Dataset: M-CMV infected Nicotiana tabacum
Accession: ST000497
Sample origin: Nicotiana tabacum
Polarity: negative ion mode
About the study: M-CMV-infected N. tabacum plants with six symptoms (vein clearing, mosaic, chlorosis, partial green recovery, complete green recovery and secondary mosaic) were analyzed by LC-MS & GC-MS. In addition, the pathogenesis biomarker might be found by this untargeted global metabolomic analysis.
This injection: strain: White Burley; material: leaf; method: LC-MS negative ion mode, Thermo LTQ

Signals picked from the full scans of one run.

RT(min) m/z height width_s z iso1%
4.08 399.3 6.3e2 22 - -
4.08 296.6 6.0e2 3 - -
4.09 555.3 7.8e2 8 - -
4.09 738.4 7.1e2 4 - -
4.09 897.2 6.3e2 2 - -
4.09 384.5 6.1e2 3 - -
4.10 351.1 6.1e2 18 - -
4.11 472.4 4.7e3 4 1 46
4.11 369.3 3.7e3 2 1 31
4.11 367.1 7.3e2 6 - -
4.11 294.2 6.7e2 2 - -
4.11 623.4 6.0e2 7 - -
4.11 452.6 8.1e2 3 - -
4.11 660.3 7.4e2 3 - -
4.11 739.5 6.4e2 8 - -
4.12 521.1 3.0e3 2 1 28
4.12 587.2 1.5e3 2 1 29
4.12 375.4 1.1e3 2 - -
4.12 224.1 6.5e2 2 - -
4.13 890.1 1.3e3 3 - -
4.13 347.1 1.0e3 3 - -
4.14 176.2 7.3e2 16 - -
4.14 334.5 7.1e2 5 - -
4.14 307.2 6.3e2 7 - -
4.14 317.2 3.2e3 2 - -
4.14 849.3 2.6e3 2 1 68
4.14 203.2 2.1e3 2 - -
4.14 316.2 1.5e3 2 - -
4.14 345.3 1.4e3 3 - -
4.14 257.1 1.3e3 2 - -
4.14 865.4 1.1e3 2 1 65
4.14 389.1 1.1e3 5 - -
4.14 346.4 1.1e3 1 - -
4.14 871.2 1.0e3 3 - -
4.14 869.2 9.6e2 2 - -
4.14 554.5 9.0e2 3 - -
4.14 311.3 8.7e2 5 - -
4.14 259.0 7.9e2 2 - -
4.14 505.3 6.6e2 5 - -
4.14 630.2 6.3e2 4 - -
4.14 709.9 6.1e2 3 - -
4.15 402.2 4.4e3 2 1 41
4.15 316.9 2.6e3 3 - -
4.15 357.2 2.0e3 2 - -
4.15 205.1 2.0e3 6 - -
4.15 843.3 1.5e3 4 - -
4.15 236.4 1.1e3 4 - -
4.16 365.1 3.4e3 2 1 33
4.16 390.1 2.8e3 4 - -
4.16 535.4 1.6e3 3 - -
4.16 723.6 8.5e2 4 - -
4.16 218.0 8.3e2 3 - -
4.16 512.6 7.6e2 2 - -
4.16 270.2 7.5e2 10 - -
4.16 385.2 7.2e2 8 - -
4.16 439.3 6.9e2 15 - -
4.16 936.3 6.7e2 6 - -
4.17 677.4 3.9e3 2 1 42
4.17 154.2 3.2e3 3 - -
4.17 297.2 2.6e3 3 - -
4.17 676.8 1.2e3 3 - -
4.17 821.4 1.1e3 3 - -
4.17 699.4 8.5e2 5 1 63
4.17 893.2 7.1e2 3 - -
4.17 731.2 6.6e2 8 - -
4.17 629.4 6.2e2 5 - -
4.18 495.2 1.1e3 4 - -
4.18 691.1 1.0e3 2 - -
4.18 314.4 7.7e2 5 - -
4.18 282.3 7.6e2 7 - -
4.18 542.8 2.1e3 1 - -
4.18 323.2 1.9e3 3 1 32
4.18 489.3 1.1e3 2 - -
4.18 455.3 8.3e2 6 - -
4.18 529.1 8.2e2 4 - -
4.18 275.2 7.0e2 3 - -
4.18 293.3 6.2e2 5 - -
4.18 575.2 6.1e2 4 - -
4.18 427.2 6.1e2 15 - -
4.19 405.2 2.4e3 2 - -
4.19 412.1 1.7e3 6 - -
4.19 541.2 1.6e3 2 - -
4.19 454.9 7.6e2 8 - -
4.19 493.4 6.8e2 7 - -
4.19 475.1 6.4e2 7 - -
4.19 608.9 6.1e2 5 - -
4.20 351.3 6.5e2 5 - -
4.20 459.3 6.0e2 15 - -
4.21 321.2 4.5e3 2 1 20
4.21 802.8 1.9e3 3 - -
4.21 447.4 1.3e3 5 - -
4.21 801.4 9.1e2 5 - -
4.21 965.4 7.4e2 5 1 89
4.21 684.9 7.2e2 7 - -
4.21 414.3 7.0e2 7 - -
4.21 555.3 6.6e2 16 - -
4.22 523.4 7.0e2 3 - -
4.22 142.1 9.1e2 14 - -
4.22 494.6 8.2e2 13 - -
4.22 376.5 6.3e2 3 - -
